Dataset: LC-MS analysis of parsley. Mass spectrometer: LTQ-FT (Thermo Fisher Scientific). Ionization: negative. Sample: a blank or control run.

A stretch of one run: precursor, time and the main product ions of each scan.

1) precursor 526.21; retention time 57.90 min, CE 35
	394.80   0.30
	480.09   1.00
	481.42   0.26
	486.04   0.29
	490.31   0.61
	497.53   0.31
	505.91   0.57
	507.81   0.84
	508.50   0.54
	509.58   0.30

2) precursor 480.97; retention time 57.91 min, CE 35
	169.08   0.37
	281.11   0.54
	331.07   0.67
	401.07   0.33
	419.65   0.41
	435.04   1.00
	437.22   0.42
	441.19   0.40
	445.23   0.33
	460.97   0.41

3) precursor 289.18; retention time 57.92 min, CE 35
	200.84   0.01
	205.01   0.01
	227.21   0.05
	229.32   0.01
	245.13   0.03
	269.17   0.01
	271.19   1.00
	273.18   0.04

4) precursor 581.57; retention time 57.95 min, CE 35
	331.14   0.87
	364.58   0.37
	371.37   0.55
	396.08   0.41
	477.17   0.73
	500.43   0.37
	507.29   0.36
	535.16   1.00
	545.22   0.47
	567.59   0.69

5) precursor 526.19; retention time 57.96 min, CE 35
	208.95   0.33
	236.92   0.46
	408.02   0.34
	446.51   0.55
	480.08   0.72
	482.00   1.00
	495.94   0.68
	508.11   0.36
	516.37   1.00
	517.47   0.26

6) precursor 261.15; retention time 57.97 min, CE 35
	175.18   0.01
	187.07   0.01
	217.09   0.02
	241.04   0.01
	243.16   1.00
	245.22   0.02

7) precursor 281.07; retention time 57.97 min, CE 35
	193.13   0.04
	234.99   0.08
	237.15   0.51
	243.66   0.03
	247.21   0.04
	261.00   0.04
	263.14   0.92
	265.12   1.00
	266.24   0.05
	281.17   0.12

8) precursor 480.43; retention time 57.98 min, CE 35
	330.92   0.32
	411.23   0.22
	433.81   0.33
	434.70   0.83
	435.84   0.71
	445.30   0.35
	461.53   1.00
	462.41   0.86
	463.34   0.33
	471.24   0.31

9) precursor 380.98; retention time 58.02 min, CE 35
	169.08   0.20
	206.31   0.22
	285.30   0.39
	313.10   0.29
	317.39   0.18
	319.34   0.23
	335.08   0.40
	336.30   0.32
	362.40   0.70
	363.26   1.00

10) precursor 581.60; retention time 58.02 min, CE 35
	300.26   0.54
	358.27   0.38
	459.83   0.51
	486.46   0.34
	535.09   0.67
	536.06   0.35
	552.68   0.37
	562.89   1.00
	563.84   0.53
	565.58   0.34

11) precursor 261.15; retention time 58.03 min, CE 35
	129.04   0.01
	192.92   0.01
	217.17   0.03
	232.97   0.01
	243.21   1.00
	245.24   0.01

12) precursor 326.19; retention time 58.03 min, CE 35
	182.99   1.00
	184.04   0.50
	185.06   0.13
	197.29   0.07
	198.22   0.08
	199.05   0.05
	261.35   0.06
	283.13   0.10
	308.31   0.11
	326.20   0.34

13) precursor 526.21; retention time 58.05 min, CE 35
	218.93   0.21
	224.02   0.37
	280.06   0.31
	339.62   0.32
	407.14   0.23
	480.13   1.00
	490.37   0.37
	504.43   0.35
	507.95   0.38
	508.81   0.65

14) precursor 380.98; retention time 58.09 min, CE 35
	169.10   0.15
	300.37   0.14
	309.45   0.15
	323.01   0.19
	335.18   0.37
	337.34   0.30
	345.29   0.22
	361.03   0.18
	362.14   1.00
	362.87   0.52

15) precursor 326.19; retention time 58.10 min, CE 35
	169.93   0.05
	182.93   1.00
	184.01   0.44
	185.09   0.12
	197.99   0.09
	199.11   0.10
	239.13   0.06
	282.75   0.05
	307.92   0.10
	326.44   0.14

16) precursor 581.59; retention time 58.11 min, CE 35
	220.20   0.30
	254.86   0.59
	382.21   0.29
	507.63   0.36
	512.85   0.31
	521.36   0.29
	544.97   0.36
	558.97   0.33
	563.37   1.00
	581.41   0.35

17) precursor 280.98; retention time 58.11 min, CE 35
	193.34   0.03
	235.13   0.08
	236.98   0.58
	237.62   0.03
	239.27   0.05
	240.02   0.03
	260.97   0.02
	263.12   0.53
	265.06   1.00
	280.91   0.03

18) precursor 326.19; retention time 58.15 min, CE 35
	170.05   0.12
	183.05   1.00
	184.10   0.38
	185.13   0.07
	198.08   0.20
	261.40   0.09
	262.26   0.07
	282.32   0.06
	308.21   0.07
	326.23   0.33

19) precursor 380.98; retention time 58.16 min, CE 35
	230.96   0.19
	319.20   0.12
	322.20   0.16
	323.19   0.09
	336.87   0.13
	345.23   0.13
	360.86   0.15
	362.56   1.00
	363.46   0.10
	381.27   0.28

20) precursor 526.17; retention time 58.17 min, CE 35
	180.02   0.20
	458.30   0.26
	463.38   0.19
	466.94   0.39
	479.10   0.32
	480.10   1.00
	483.08   0.80
	490.48   0.19
	507.58   0.26
	508.44   0.53

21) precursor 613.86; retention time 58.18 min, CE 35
	506.21   0.22
	517.47   0.36
	567.83   1.00
	569.14   0.23
	569.86   0.20
	571.83   0.25
	576.88   0.46
	594.10   0.24
	595.32   0.53
	599.07   0.21

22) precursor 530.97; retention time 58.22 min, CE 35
	168.98   0.40
	280.86   0.52
	331.14   0.37
	381.23   0.48
	484.58   0.66
	485.51   1.00
	486.91   0.39
	494.60   0.48
	512.78   0.67
	513.56   0.60

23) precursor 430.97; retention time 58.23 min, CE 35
	169.01   0.30
	199.34   0.29
	352.95   0.28
	384.65   1.00
	385.44   0.25
	386.14   0.35
	386.98   0.80
	412.20   0.63
	413.43   0.23
	415.08   0.25

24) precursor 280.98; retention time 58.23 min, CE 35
	175.19   0.02
	187.14   0.02
	219.16   0.02
	235.11   0.02
	237.04   0.55
	238.38   0.04
	241.34   0.02
	263.13   0.68
	265.02   1.00
	281.00   0.03

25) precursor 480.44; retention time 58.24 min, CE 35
	168.65   0.43
	217.81   0.20
	330.97   0.42
	392.30   0.28
	419.85   0.18
	434.10   0.27
	435.03   0.31
	444.24   1.00
	452.95   0.18
	463.22   0.50

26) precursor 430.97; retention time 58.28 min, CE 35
	169.00   0.90
	230.83   0.25
	283.31   0.39
	354.43   0.23
	359.26   0.24
	384.12   0.21
	385.19   1.00
	386.92   0.49
	387.66   0.23
	413.46   0.41

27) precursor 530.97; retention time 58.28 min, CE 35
	227.45   0.20
	247.14   0.25
	331.10   0.28
	381.12   0.28
	396.97   0.26
	468.27   0.20
	484.23   0.29
	485.34   0.59
	512.28   0.22
	513.41   1.00

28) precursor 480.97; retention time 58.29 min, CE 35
	219.10   0.32
	392.96   0.31
	402.76   0.29
	416.57   0.31
	419.36   0.33
	434.41   1.00
	435.23   0.41
	437.11   0.63
	443.19   0.48
	463.21   0.85

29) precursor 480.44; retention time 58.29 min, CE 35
	371.91   0.28
	418.73   0.51
	420.08   0.31
	435.37   1.00
	436.58   0.87
	443.96   0.51
	462.33   0.80
	463.21   0.28
	464.54   0.25
	471.12   0.32

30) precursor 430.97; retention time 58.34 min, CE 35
	168.90   0.33
	230.94   0.21
	280.83   0.64
	342.76   0.64
	345.26   0.26
	367.98   0.21
	387.05   0.33
	403.23   0.24
	411.99   0.34
	413.20   1.00

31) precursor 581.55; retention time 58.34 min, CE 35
	269.26   0.30
	428.59   0.28
	430.83   0.54
	471.58   0.40
	491.06   0.39
	501.39   0.29
	535.32   0.80
	537.48   1.00
	560.86   0.79
	563.00   0.71

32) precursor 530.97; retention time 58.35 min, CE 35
	299.17   0.21
	331.15   0.40
	373.42   0.46
	451.04   0.23
	457.98   0.39
	469.77   0.22
	484.60   1.00
	485.38   0.29
	486.80   0.85
	512.68   0.70

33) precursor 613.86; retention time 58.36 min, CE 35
	299.36   0.42
	367.15   0.39
	369.30   0.37
	451.12   0.60
	487.24   0.61
	494.02   0.57
	567.41   0.80
	569.30   0.50
	595.57   0.60
	614.25   1.00

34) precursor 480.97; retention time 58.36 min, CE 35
	168.99   0.15
	219.11   0.15
	281.04   1.00
	353.34   0.15
	421.40   0.18
	435.29   0.26
	437.29   0.48
	438.27   0.14
	445.58   0.30
	481.20   0.19

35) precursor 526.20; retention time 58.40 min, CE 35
	367.54   0.59
	430.39   0.59
	464.29   0.44
	467.16   1.00
	479.99   0.71
	480.62   0.73
	486.15   0.64
	490.25   0.79
	506.19   0.64
	526.20   0.42

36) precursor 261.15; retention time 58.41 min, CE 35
	243.12   1.00
	245.22   0.02

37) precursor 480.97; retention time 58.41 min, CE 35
	307.20   0.31
	321.15   0.90
	331.16   0.67
	332.89   0.29
	351.11   0.56
	406.90   0.40
	410.43   0.42
	435.33   0.34
	436.97   1.00
	463.12   0.42

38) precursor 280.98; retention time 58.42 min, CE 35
	192.10   0.04
	199.26   0.06
	219.14   0.06
	235.13   0.14
	237.09   0.46
	253.11   0.05
	260.85   0.05
	262.99   0.74
	265.04   1.00
	281.23   0.08

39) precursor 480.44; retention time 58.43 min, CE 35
	212.65   0.51
	281.18   0.74
	331.07   0.44
	401.33   0.73
	437.24   1.00
	445.29   0.43
	458.41   0.60
	461.38   0.93
	463.26   0.54
	467.13   0.83

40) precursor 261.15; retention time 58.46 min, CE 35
	214.97   0.01
	216.96   0.01
	243.13   1.00
	245.12   0.02

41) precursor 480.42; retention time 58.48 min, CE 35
	168.88   0.53
	281.00   0.38
	291.33   0.35
	351.21   0.35
	434.26   1.00
	435.58   0.60
	444.02   0.44
	462.20   0.45
	462.87   0.97
	480.41   0.36

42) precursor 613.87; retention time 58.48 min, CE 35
	343.84   0.36
	436.34   0.30
	567.31   0.82
	568.11   1.00
	569.47   0.44
	577.56   0.45
	586.13   0.28
	594.27   0.89
	595.47   0.37
	598.42   0.28

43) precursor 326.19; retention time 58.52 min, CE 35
	183.05   1.00
	184.17   0.40
	185.05   0.10
	198.08   0.17
	198.99   0.10
	261.27   0.06
	281.93   0.15
	307.24   0.09
	309.04   0.10
	326.36   0.31

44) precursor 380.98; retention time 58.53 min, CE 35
	166.70   0.13
	244.83   0.13
	285.04   0.15
	301.17   0.14
	317.08   0.13
	321.22   0.13
	337.27   0.88
	360.99   0.22
	362.43   1.00
	363.38   0.47

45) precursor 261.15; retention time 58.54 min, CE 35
	203.03   0.01
	215.03   0.01
	217.09   0.02
	233.15   0.01
	243.10   1.00
	245.25   0.02

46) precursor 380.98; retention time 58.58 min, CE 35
	118.96   0.33
	256.92   0.13
	295.42   0.16
	302.28   0.17
	334.11   0.20
	336.41   0.19
	346.43   0.20
	353.34   0.40
	362.31   1.00
	363.19   0.76

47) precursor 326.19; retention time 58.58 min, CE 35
	170.14   0.04
	182.97   1.00
	184.07   0.40
	184.96   0.15
	198.11   0.07
	199.07   0.06
	261.41   0.04
	296.20   0.04
	308.96   0.07
	326.22   0.22

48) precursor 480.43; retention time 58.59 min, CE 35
	168.68   0.34
	281.07   1.00
	331.06   0.55
	397.21   0.25
	423.53   0.35
	424.31   0.28
	434.23   0.74
	442.94   0.24
	445.34   0.31
	461.33   0.39

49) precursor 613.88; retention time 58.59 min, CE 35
	413.82   0.28
	429.13   0.51
	515.48   0.23
	536.14   0.22
	555.36   0.24
	567.12   0.40
	577.67   0.58
	593.97   1.00
	595.90   0.60
	597.66   0.22

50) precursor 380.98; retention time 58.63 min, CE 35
	185.08   0.33
	200.42   0.42
	211.27   0.30
	231.02   0.37
	321.22   0.27
	335.21   0.38
	345.15   0.32
	361.00   0.30
	362.26   0.81
	363.31   1.00

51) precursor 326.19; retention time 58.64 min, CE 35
	183.04   1.00
	184.03   0.39
	185.10   0.21
	198.04   0.15
	199.00   0.07
	239.03   0.07
	240.16   0.05
	282.06   0.06
	283.18   0.06
	326.28   0.27

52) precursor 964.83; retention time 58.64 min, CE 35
	728.46   0.24
	744.87   0.44
	807.33   0.56
	844.52   0.22
	863.24   0.74
	879.66   0.20
	917.98   0.80
	921.21   1.00
	930.85   0.22
	946.62   0.48

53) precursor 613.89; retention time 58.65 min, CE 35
	397.18   0.51
	421.26   0.53
	454.36   0.67
	510.21   0.56
	529.06   0.60
	539.38   0.60
	569.08   0.57
	578.14   0.83
	593.09   0.92
	595.26   1.00

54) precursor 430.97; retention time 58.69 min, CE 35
	169.07   0.83
	373.00   0.67
	385.10   0.84
	386.24   0.69
	387.26   0.80
	391.05   1.00
	411.12   0.99
	412.29   0.98
	413.55   0.59
	431.12   0.54

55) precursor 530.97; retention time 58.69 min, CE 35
	280.72   0.52
	331.21   0.36
	356.17   0.40
	434.37   0.42
	484.65   0.43
	485.43   0.38
	487.30   0.93
	493.94   0.56
	510.99   0.87
	512.93   1.00

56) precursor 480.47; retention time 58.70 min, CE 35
	168.75   0.54
	280.93   0.43
	331.15   0.50
	412.30   1.00
	434.27   0.44
	435.15   0.25
	436.19   0.41
	437.15   0.33
	444.19   0.30
	462.03   0.86

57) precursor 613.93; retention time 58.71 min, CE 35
	288.50   0.75
	490.38   1.00
	549.54   0.62
	552.25   0.96
	553.08   0.70
	567.35   0.80
	570.93   0.67
	582.12   0.93
	593.97   0.97
	595.11   0.72

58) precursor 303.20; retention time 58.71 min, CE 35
	218.13   0.02
	225.27   0.02
	241.26   0.03
	257.11   0.03
	259.16   0.04
	261.41   0.03
	267.21   0.06
	283.06   0.06
	285.28   1.00
	287.25   0.02

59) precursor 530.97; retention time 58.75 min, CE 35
	169.08   0.22
	281.23   0.46
	331.17   0.21
	380.93   0.21
	431.01   0.22
	459.16   0.23
	468.16   0.27
	484.63   0.31
	487.07   0.52
	513.02   1.00

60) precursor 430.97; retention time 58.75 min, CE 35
	169.03   0.30
	218.82   0.28
	241.08   0.30
	281.08   1.00
	327.10   0.34
	384.11   0.38
	385.18   0.95
	387.08   0.32
	412.50   0.44
	413.15   0.61
